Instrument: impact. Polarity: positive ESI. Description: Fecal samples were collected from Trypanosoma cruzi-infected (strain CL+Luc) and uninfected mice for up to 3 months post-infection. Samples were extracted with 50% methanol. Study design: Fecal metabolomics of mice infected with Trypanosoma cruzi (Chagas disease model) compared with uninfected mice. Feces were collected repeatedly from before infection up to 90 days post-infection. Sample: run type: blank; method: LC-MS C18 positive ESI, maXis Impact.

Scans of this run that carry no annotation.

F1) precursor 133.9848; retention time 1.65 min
133.985,100;125.982,3;124.977,7;120.029,3;116.937,13;115.974,12;113.009,3;109.995,4;105.035,3;104.003,21;98.956,3;97.965,9;96.998,14;96.023,3;94.997,10;93.029,4;89.948,3;89.000,6;86.973,4;79.007,5;78.991,4;75.952,3

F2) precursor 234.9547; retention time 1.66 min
234.955,100;216.946,22;206.982,9;204.948,17;203.938,8;200.930,6;198.929,7;195.909,5;191.994,5;187.000,5;184.945,6;178.936,6;174.993,7;165.905,6;153.026,5;138.958,5;131.017,5;119.096,5;118.968,5;90.953,5;84.965,13;84.092,5

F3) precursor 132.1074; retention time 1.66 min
124.982,19;120.986,10;118.972,4;108.962,5;107.959,3;106.071,5;104.855,2;104.003,10;103.982,5;102.978,42;87.109,3;86.996,3;86.962,4;86.104,12;85.986,5;84.967,100

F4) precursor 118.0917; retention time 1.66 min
113.007,4;104.108,3;104.002,100;103.949,3;103.910,5;100.955,4;96.998,8;94.997,35;90.954,3;85.992,10;78.991,8;76.987,5

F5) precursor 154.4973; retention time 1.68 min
152.956,19;142.991,100;140.991,4;139.081,4;136.943,4;135.950,4;134.951,8;133.984,30;125.966,3;124.981,18;120.972,3;119.932,6;116.921,5;115.976,5;113.006,7;108.051,4;106.970,5;104.003,37;99.053,4;97.003,10;90.954,6;80.998,4

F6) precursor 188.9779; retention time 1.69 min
188.977,7;165.013,4;152.959,7;150.037,5;136.958,4;134.945,6;121.972,9;120.989,11;120.958,5;119.979,4;118.950,4;116.997,5;116.937,4;115.985,4;113.965,6;108.966,3;105.006,4;102.977,19;88.964,3;86.963,4;84.967,100;74.961,9

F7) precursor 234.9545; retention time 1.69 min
234.954,100;223.063,5;216.948,10;214.935,8;205.942,6;201.929,6;198.938,12;185.917,7;184.943,12;183.916,5;179.922,8;174.987,5;164.953,6;159.935,7;152.973,5;148.933,6;143.055,6;137.020,5;132.950,12;120.988,6;117.082,6;84.966,8

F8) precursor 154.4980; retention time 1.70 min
152.955,24;142.990,100;140.992,6;136.943,8;135.950,18;133.983,40;127.974,6;124.980,9;124.008,6;120.015,5;115.972,12;110.102,6;105.001,8;104.001,42;103.012,8;100.028,5;97.967,6;97.014,5;88.029,7;86.014,9;76.989,7;74.947,6

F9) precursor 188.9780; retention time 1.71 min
188.981,13;170.963,20;159.972,12;154.946,18;152.956,11;151.962,9;144.983,12;143.989,16;138.998,10;136.956,19;134.948,12;121.972,27;120.985,11;118.950,13;112.083,10;103.953,10;102.975,33;98.983,11;97.974,24;90.951,9;84.968,100;74.959,11

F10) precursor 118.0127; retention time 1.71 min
113.008,8;112.997,5;104.003,100;102.955,6;97.000,6;94.999,11;85.996,7;78.992,8;76.989,5

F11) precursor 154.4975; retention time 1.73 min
152.958,13;151.996,10;150.979,7;142.990,100;138.952,6;137.003,8;134.943,19;133.984,79;131.982,10;124.981,14;118.952,8;118.015,9;116.011,7;110.979,8;109.111,6;108.092,6;104.003,57;97.013,21;86.997,7;85.993,11;84.912,9;76.988,9

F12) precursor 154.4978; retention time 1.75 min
152.953,10;151.995,12;144.008,7;142.991,100;134.996,19;134.100,7;133.984,49;128.990,6;128.028,6;125.970,8;124.965,6;116.935,6;115.009,5;112.998,8;105.008,9;104.001,50;100.029,7;97.003,19;95.017,7;94.999,14;89.946,6;78.997,7

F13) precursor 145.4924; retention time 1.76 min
142.990,100;142.943,2;134.948,4;133.985,43;127.948,2;125.984,2;124.979,15;122.026,2;116.930,3;115.973,4;104.002,10;102.978,3;100.118,2;99.051,2;97.965,2;97.071,2;97.002,7;88.964,2;87.000,2;86.968,2;84.966,5;79.072,2

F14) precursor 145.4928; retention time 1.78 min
143.990,14;143.154,3;142.990,100;134.981,5;133.984,48;133.955,3;124.982,13;123.024,2;122.023,3;121.971,2;116.979,3;115.971,5;104.004,17;102.999,3;102.978,3;99.050,2;98.005,3;97.001,7;96.087,3;88.960,2;85.971,2;84.967,27

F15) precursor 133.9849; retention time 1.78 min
133.985,100;125.096,4;124.981,14;120.988,3;118.069,3;117.009,5;116.938,16;115.973,7;115.045,5;115.018,7;113.007,5;108.963,4;105.005,9;104.003,24;97.003,8;96.984,3;94.049,3;88.992,4;87.107,4;86.999,3;78.991,7;74.926,3

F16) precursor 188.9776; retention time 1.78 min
188.978,16;170.966,9;159.031,19;158.940,6;152.958,15;144.961,9;143.950,6;139.046,7;137.984,14;134.948,14;128.989,7;125.991,6;121.975,11;120.989,9;118.969,9;102.976,13;100.998,17;97.976,7;91.064,7;90.955,9;84.966,100;78.988,6

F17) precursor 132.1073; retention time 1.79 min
124.978,20;122.026,8;120.984,7;113.008,10;105.996,7;105.079,3;104.004,10;103.916,6;102.977,30;96.996,12;94.995,5;90.956,7;87.001,5;86.100,11;85.999,13;84.987,8;84.967,100;82.995,9

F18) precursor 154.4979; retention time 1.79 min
152.957,17;145.006,8;142.990,100;140.003,6;135.004,6;134.949,14;133.983,49;128.986,6;116.940,9;113.000,8;110.013,6;105.012,11;104.003,16;97.014,10;97.002,7;95.014,5;94.998,17;90.003,7;87.002,7;85.993,6;81.074,7;79.007,5

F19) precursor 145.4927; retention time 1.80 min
143.990,4;142.989,100;142.943,4;134.160,4;133.985,68;128.054,6;124.973,11;124.019,4;116.993,5;116.975,4;115.974,4;113.008,5;110.960,4;106.969,5;105.009,7;104.003,17;102.983,5;97.001,13;94.999,4;84.967,23;82.022,5;78.989,6

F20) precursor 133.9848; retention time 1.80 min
133.984,100;124.982,29;123.008,9;116.931,7;108.003,6;107.964,6;107.019,3;106.967,7;104.002,32;97.013,10;94.998,12;92.954,7;88.057,11;87.104,3;86.999,6;85.993,7;84.968,5;79.000,7;77.051,7

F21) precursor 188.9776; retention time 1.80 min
187.077,8;187.006,7;178.921,11;164.959,9;158.967,10;152.960,5;152.038,10;145.981,16;144.000,10;142.993,10;139.966,8;134.946,7;118.947,8;113.959,19;102.970,14;91.953,7;86.986,9;84.966,100;74.961,14

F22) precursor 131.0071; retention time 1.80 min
125.008,3;123.012,4;120.987,9;113.004,3;107.010,4;106.974,7;106.000,9;105.006,4;104.001,7;102.977,21;99.051,3;96.993,7;94.960,3;90.952,5;88.958,17;86.989,6;86.964,4;86.105,12;84.967,100;76.988,6

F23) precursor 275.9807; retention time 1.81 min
266.956,4;265.923,6;254.961,8;252.965,53;248.935,11;245.916,4;237.031,5;236.956,10;235.886,5;234.957,100;230.930,6;216.946,17;200.939,5;198.966,7;192.962,5;183.916,7;155.005,5;152.958,4;142.990,6;140.962,4;125.994,4;84.968,16

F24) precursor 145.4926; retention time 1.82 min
143.988,5;142.990,100;134.950,6;134.148,2;133.984,32;133.958,3;128.071,2;128.059,2;125.011,3;124.979,22;116.952,2;115.974,4;105.011,2;104.001,9;102.980,4;97.001,9;95.024,2;84.967,11;82.968,3;81.001,2;78.992,6;78.909,4

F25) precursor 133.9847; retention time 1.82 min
133.985,100;125.984,15;124.981,43;124.917,6;116.939,14;115.973,12;115.010,6;107.000,5;106.969,8;104.004,65;102.966,11;100.013,7;97.019,14;97.001,20;94.997,19;86.998,11;86.973,7;86.006,9;84.966,3;79.004,17

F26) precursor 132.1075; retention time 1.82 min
124.979,14;123.034,6;123.001,6;122.028,5;121.041,6;120.993,15;115.973,9;113.006,6;110.984,6;108.003,6;106.969,10;104.003,17;102.978,35;96.995,11;95.005,9;90.954,6;86.868,5;86.103,15;84.966,100;81.984,6;78.994,5;76.989,6

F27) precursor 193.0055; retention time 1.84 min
193.008,19;186.940,24;186.914,9;174.978,12;168.983,9;168.929,19;165.016,14;152.959,8;152.868,20;145.970,13;137.020,9;135.055,31;134.979,9;134.946,10;134.064,10;115.975,12;108.085,11;107.053,30;105.049,9;100.035,10;90.958,10;84.966,100

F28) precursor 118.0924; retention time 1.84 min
118.090,6;115.016,4;113.006,5;112.993,7;106.007,4;104.002,100;96.999,5;94.996,6;81.983,7;78.989,4

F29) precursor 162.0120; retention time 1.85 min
154.959,4;152.961,7;148.947,5;146.999,4;143.989,5;142.990,100;136.960,7;135.953,6;134.954,5;134.008,4;133.985,39;124.980,5;123.009,4;106.971,7;104.002,35;102.976,5;97.001,7;94.999,6;93.022,4;85.993,4;84.966,16;78.996,7

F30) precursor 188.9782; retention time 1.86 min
188.977,20;170.978,3;163.103,3;154.969,4;152.961,4;151.070,4;143.998,6;138.958,4;134.951,6;132.911,5;127.095,6;126.932,4;120.988,22;116.949,3;113.971,17;102.977,26;101.991,7;97.977,4;87.972,4;84.966,100

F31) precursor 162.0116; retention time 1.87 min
152.959,14;142.990,100;134.985,6;134.945,10;134.113,6;133.984,47;133.096,5;124.975,7;123.009,11;115.975,10;108.005,5;106.973,17;104.003,31;98.009,7;97.000,19;95.002,8;93.026,5;91.030,5;88.959,5;84.967,38;83.113,7;78.994,6

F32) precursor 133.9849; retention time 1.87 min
133.986,100;128.991,6;127.113,6;125.077,8;116.928,6;115.976,16;114.004,7;113.010,8;108.086,5;106.968,5;105.999,7;104.002,21;97.966,7;97.015,7;95.997,6;93.037,8;88.994,8;88.959,5;88.002,5;87.106,7;79.003,11;78.990,5

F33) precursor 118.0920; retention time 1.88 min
118.092,29;116.010,12;115.013,7;113.009,24;104.036,6;104.002,100;96.997,10;95.996,17;95.982,9;94.997,56;90.957,26;86.994,5;85.992,17;78.994,22;77.986,14;76.987,15

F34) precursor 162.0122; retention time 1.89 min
154.942,13;152.955,27;146.983,11;142.990,100;138.999,15;134.945,31;133.986,55;132.015,14;131.008,14;130.991,11;128.989,22;124.979,36;116.005,14;115.972,18;113.006,17;104.004,36;102.977,14;97.975,11;94.998,11;84.965,42;84.935,15;78.993,14

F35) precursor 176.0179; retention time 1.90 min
170.965,17;165.987,9;158.974,16;157.965,9;156.975,24;152.952,6;151.023,6;150.962,8;147.001,7;143.991,17;140.968,10;138.964,17;134.998,7;132.008,6;131.009,8;125.007,8;120.985,7;102.989,9;97.015,32;95.017,9;84.967,100;82.984,7

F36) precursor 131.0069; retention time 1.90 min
120.981,7;118.975,5;116.012,5;115.015,6;114.002,8;106.969,5;106.002,7;105.004,6;104.001,5;102.978,20;102.957,7;102.028,5;100.998,5;99.002,7;98.020,6;95.997,8;94.999,12;90.956,8;86.105,7;84.967,100;84.087,8;79.005,5

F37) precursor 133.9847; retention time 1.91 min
133.985,100;124.978,18;116.972,7;116.939,17;115.975,11;113.990,9;106.969,25;106.008,5;104.999,5;104.915,5;104.004,21;97.965,8;85.996,10;79.004,17;76.989,7;74.945,6

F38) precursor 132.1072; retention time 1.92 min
124.976,3;119.006,4;115.977,5;113.006,2;112.975,3;110.985,8;105.998,4;104.123,2;104.002,29;103.961,5;102.976,7;97.013,6;97.000,8;94.998,4;90.023,5;86.102,11;84.967,100;76.989,3

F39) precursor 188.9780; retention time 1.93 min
172.964,12;171.967,12;163.008,8;161.962,7;161.916,7;160.979,10;138.962,10;136.959,8;133.991,8;129.012,7;116.971,15;116.934,8;113.972,13;100.996,10;100.118,7;99.050,13;99.032,6;97.975,7;96.024,8;90.954,6;84.967,100;75.962,9

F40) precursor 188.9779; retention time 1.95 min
177.985,12;170.967,8;152.962,12;146.989,13;141.953,9;140.989,8;127.038,9;122.004,10;120.988,25;119.952,14;118.951,26;116.990,14;115.984,8;104.958,11;102.976,14;100.998,9;98.977,13;93.075,10;90.954,9;88.977,11;84.968,100;74.961,16

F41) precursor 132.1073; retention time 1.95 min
122.024,2;120.986,5;116.011,5;115.013,2;114.007,4;108.007,6;104.002,16;102.976,12;102.949,3;102.917,4;97.013,5;93.028,3;90.949,3;87.002,4;86.083,2;84.967,100

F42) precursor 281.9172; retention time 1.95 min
281.917,19;279.922,11;276.906,6;265.901,14;264.908,15;263.909,100;261.921,6;245.894,14;240.139,6;238.920,6;237.877,8;234.953,11;234.926,6;227.887,20;207.885,6;203.945,12;185.935,10;183.014,5;179.028,6;138.945,6;102.979,7;84.966,11

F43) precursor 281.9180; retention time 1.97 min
281.916,12;270.912,5;265.908,8;265.003,5;264.906,14;263.908,100;248.949,8;246.897,5;245.895,22;241.953,6;239.876,7;237.882,5;230.933,5;227.885,7;226.898,4;203.941,6;203.920,4;187.935,5;185.935,7;156.978,5;145.025,5;86.107,5

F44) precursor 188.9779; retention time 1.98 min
179.945,10;174.978,10;152.957,13;146.987,12;141.964,15;137.047,10;136.982,10;136.959,17;135.004,6;134.945,6;134.930,10;133.057,7;131.954,10;130.972,12;120.986,9;113.965,15;102.975,18;100.998,7;98.993,7;84.966,100;80.948,6;76.940,8

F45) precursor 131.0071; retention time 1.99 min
120.986,8;108.992,6;106.969,4;104.002,18;102.977,19;97.012,7;90.955,5;88.960,5;86.102,9;84.967,100;84.090,5;82.071,5;79.025,5;79.004,5;74.982,5

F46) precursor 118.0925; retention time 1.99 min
118.094,19;113.009,16;104.998,9;104.126,3;104.075,5;104.002,100;103.980,10;97.000,30;95.032,5;94.997,23;85.991,4;78.990,6

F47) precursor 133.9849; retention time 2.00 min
133.986,100;129.009,7;125.967,4;124.978,33;119.040,4;115.976,18;115.945,7;115.035,7;104.915,3;103.998,6;102.974,4;100.947,4;97.966,5;97.004,20;94.996,5;90.952,5;88.997,6;86.999,8;86.962,4

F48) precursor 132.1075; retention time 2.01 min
124.985,5;123.007,5;120.987,11;115.975,7;113.972,5;107.966,2;106.966,8;106.000,11;104.002,11;102.975,20;97.962,5;97.014,3;94.999,8;93.030,6;90.957,9;89.970,5;86.104,13;84.967,100

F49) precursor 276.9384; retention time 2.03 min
266.954,6;257.967,5;253.962,7;252.966,26;248.945,7;235.952,15;234.954,100;230.930,8;216.938,8;206.993,7;204.947,6;198.934,12;197.011,6;188.978,15;180.929,5;176.936,7;170.965,16;168.893,8;152.955,7;134.943,6;116.935,6;84.969,9

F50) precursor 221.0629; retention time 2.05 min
221.065,51;204.945,14;204.145,10;201.931,9;188.984,22;187.091,13;186.092,92;185.086,64;180.955,12;179.981,11;169.935,12;169.069,16;168.928,13;159.975,9;152.948,10;147.117,9;134.950,14;120.979,15;108.073,100;107.067,33;84.966,85;82.060,9

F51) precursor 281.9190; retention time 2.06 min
281.918,12;279.923,8;272.884,7;265.902,8;263.906,100;260.916,6;258.902,8;255.903,7;246.900,14;245.897,22;239.934,5;238.919,14;237.881,8;234.951,8;230.016,5;226.897,5;223.924,5;198.977,5;166.022,7;152.969,5;125.004,5;121.039,9

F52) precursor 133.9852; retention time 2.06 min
133.984,100;125.978,4;125.140,5;124.980,18;118.068,3;116.938,12;115.013,6;110.970,4;108.965,4;108.006,3;106.969,10;106.846,4;106.072,5;105.003,7;104.002,18;97.013,14;97.003,10;93.028,4;91.058,4;88.995,7;88.958,4;78.988,3

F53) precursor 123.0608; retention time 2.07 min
123.062,100;115.014,6;110.013,3;108.001,8;106.036,5;105.052,4;104.001,7;97.013,5;96.051,27;94.997,8;93.029,6;84.972,9;80.989,4;80.056,55;78.042,10;75.953,5

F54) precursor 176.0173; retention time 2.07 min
173.943,17;158.979,23;158.939,17;156.980,44;156.965,67;152.958,13;149.017,43;140.965,20;138.959,26;134.997,13;131.009,16;125.010,12;110.982,16;108.962,24;104.001,16;102.975,16;101.000,18;97.015,78;88.958,24;87.962,15;84.966,100;79.003,31

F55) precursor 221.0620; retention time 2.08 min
221.062,32;206.986,12;206.947,7;198.934,6;190.967,8;188.982,16;187.100,9;186.093,70;185.086,33;181.152,7;180.957,8;170.967,15;170.941,8;159.080,10;152.959,23;152.940,9;149.014,10;134.946,22;108.074,100;107.066,13;102.956,7;84.968,39

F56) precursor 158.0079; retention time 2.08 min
152.954,4;151.994,5;143.988,5;142.991,100;134.986,4;134.947,7;134.044,2;133.984,65;133.957,2;131.980,2;130.073,3;125.007,5;116.978,2;115.974,4;113.966,3;111.975,2;107.000,3;106.969,3;104.003,10;97.014,10;94.998,2;79.005,5

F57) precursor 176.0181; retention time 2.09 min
172.968,9;158.965,10;156.967,38;155.980,11;152.957,15;151.998,10;149.014,19;147.004,9;144.979,13;138.958,49;134.947,10;133.987,13;131.009,12;125.008,16;116.939,10;102.978,37;100.981,12;98.991,14;97.976,10;97.013,27;89.944,10;84.966,100

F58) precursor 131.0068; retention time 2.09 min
124.977,5;120.986,9;120.028,6;116.936,4;113.010,7;109.004,7;106.993,5;106.024,8;106.000,6;104.998,7;104.002,24;102.977,26;96.967,6;86.103,25;85.969,5;84.967,100;84.092,5

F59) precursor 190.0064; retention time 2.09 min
186.942,8;177.024,8;174.981,3;171.966,6;170.966,20;167.017,6;166.934,5;161.013,4;152.957,18;149.990,8;146.081,8;138.997,9;123.964,8;121.973,7;116.973,8;106.995,9;102.976,42;90.954,6;84.967,100;77.015,3

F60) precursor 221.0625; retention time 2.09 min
221.060,20;214.937,8;204.947,7;196.919,10;188.972,13;186.093,72;185.087,76;172.960,7;170.964,18;170.078,10;169.068,14;162.933,8;160.093,8;158.078,9;152.957,23;152.932,9;134.949,9;108.074,100;107.065,22;97.005,7;93.028,9;84.969,30

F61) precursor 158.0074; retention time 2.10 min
152.957,5;151.997,4;143.987,4;143.971,2;143.143,2;142.989,100;134.986,2;134.947,7;134.119,3;133.984,38;125.006,9;124.979,14;116.935,2;108.966,2;106.998,5;106.970,6;104.003,7;98.001,4;97.010,9;94.995,4;90.955,2;78.994,5

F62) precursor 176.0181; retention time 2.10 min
170.971,10;158.969,19;157.973,10;156.969,48;148.027,22;146.907,11;138.965,31;135.011,14;134.989,12;131.007,13;125.007,18;124.063,9;116.937,11;106.970,10;104.003,25;102.978,28;97.011,52;88.957,26;84.966,100;83.055,11;79.006,22;77.009,10

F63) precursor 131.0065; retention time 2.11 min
124.979,6;120.985,11;113.003,5;106.966,6;105.000,11;104.001,21;102.977,27;102.061,3;97.000,5;91.956,3;89.967,2;86.102,9;85.993,5;84.967,100;84.083,5;82.070,3;80.999,5;78.991,4;74.979,5
